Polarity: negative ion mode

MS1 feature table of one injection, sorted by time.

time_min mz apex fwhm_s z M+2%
16.91 325.196 2.6e1 4 - -
16.91 793.619 2.6e1 4 - -
16.91 1181.845 2.6e1 5 - -
16.92 693.530 6.0e1 6 - -
16.92 1155.838 5.4e1 11 - -
16.92 485.296 3.7e1 2 - -
16.92 199.853 3.1e1 8 - -
16.93 1162.871 5.0e1 8 - -
16.93 1153.843 3.4e1 4 - -
16.93 1001.796 2.9e1 4 - -
16.94 983.773 6.8e1 4 - -
16.94 1151.843 5.0e1 5 - -
16.95 931.679 6.1e1 3 - -
16.95 1132.840 5.6e1 18 - -
16.95 925.731 4.5e1 5 - -
16.95 1141.840 3.9e1 4 - -
16.95 712.516 3.4e1 6 - -
16.95 1169.853 3.1e1 12 - -
16.95 1013.783 2.7e1 3 - -
16.95 992.750 2.4e1 6 - -
16.95 934.709 1.9e1 4 - -
16.96 577.453 6.6e1 4 - -
16.96 1064.810 6.4e1 7 - -
16.96 1193.826 3.0e1 2 - -
16.96 1209.891 2.5e1 6 - -
16.96 1095.868 2.0e1 5 - -
16.96 1174.848 1.7e1 4 - -
16.96 1000.793 6.5e1 2 - -
16.96 599.378 6.4e1 5 - -
16.96 831.607 6.1e1 7 - -
16.96 1103.836 6.0e1 7 - -
16.96 1079.800 5.9e1 8 - -
16.96 1035.756 4.8e1 2 - -
16.96 693.515 4.7e1 3 - -
16.97 613.328 6.2e1 6 - -
16.97 653.357 5.6e1 5 - -
16.97 599.389 4.6e1 4 - -
16.97 978.741 2.8e1 8 - -
16.97 1185.871 2.7e1 7 - -
16.98 986.793 7.4e1 3 - -
16.98 677.394 3.9e1 5 - -
16.98 621.375 3.8e1 3 - -
16.98 1144.848 2.1e1 3 - -
16.99 765.439 7.6e1 4 - -
16.99 249.190 6.6e1 5 - -
16.99 1211.853 2.9e1 6 - -
16.99 125.904 2.0e1 8 - -
17.00 816.605 5.8e1 6 - -
17.00 655.367 5.4e1 3 - -
17.00 466.338 5.0e1 3 - -
17.00 1181.838 2.5e1 6 - -
17.00 1187.814 2.4e1 4 - -
17.01 835.524 7.2e1 4 - -
17.01 819.512 6.7e1 5 - -
17.01 687.404 6.1e1 4 - -
17.01 485.290 5.9e1 3 - -
17.01 834.518 4.8e1 4 - -
17.02 726.518 6.3e1 3 - -
17.03 1050.796 7.9e1 14 - -
17.03 980.573 7.9e1 3 - -
17.03 1118.852 5.3e1 5 - -
17.03 1225.907 5.0e1 10 1 -
17.03 846.626 3.9e1 11 - -
17.03 1159.836 3.8e1 4 - -
17.03 1043.785 3.6e1 5 - -
17.03 967.738 3.3e1 4 - -
17.03 628.462 3.0e1 4 - -
17.04 1035.777 7.9e1 5 - -
17.04 789.553 7.5e1 4 - -
17.04 627.444 7.4e1 5 - -
17.04 1132.849 7.1e1 3 - -
17.04 1163.866 5.8e1 3 1 86
17.04 1007.747 5.2e1 4 - -
17.04 1115.826 4.6e1 6 - -
17.04 1066.819 4.6e1 4 - -
17.04 905.693 4.4e1 3 - -
17.04 891.662 4.4e1 4 - -
17.04 1352.015 3.9e1 4 1 -
17.04 1339.015 3.7e1 6 - -
17.04 1013.804 3.6e1 13 - -
17.04 123.908 3.3e1 5 - -
17.04 1212.900 3.2e1 3 - -
17.04 1026.814 3.1e1 5 - -
17.04 1199.894 3.1e1 7 - -
17.04 114.939 3.0e1 14 - -
17.04 804.580 2.8e1 5 - -
17.04 1210.901 2.7e1 5 - -
17.04 972.783 2.2e1 4 - -
17.05 885.678 7.4e1 4 1 -
17.05 931.683 7.3e1 10 1 -
17.05 1872.178 7.2e1 3 1 -
17.05 1034.787 7.0e1 6 - -
17.05 817.622 7.0e1 7 - -
17.05 1049.810 6.7e1 8 - -
17.05 1239.906 6.6e1 6 - -
17.05 438.351 6.5e1 6 - -
17.05 713.503 6.3e1 12 - -
17.05 1109.842 6.1e1 4 - -
17.05 913.695 5.8e1 8 - -
17.05 830.645 5.7e1 4 - -
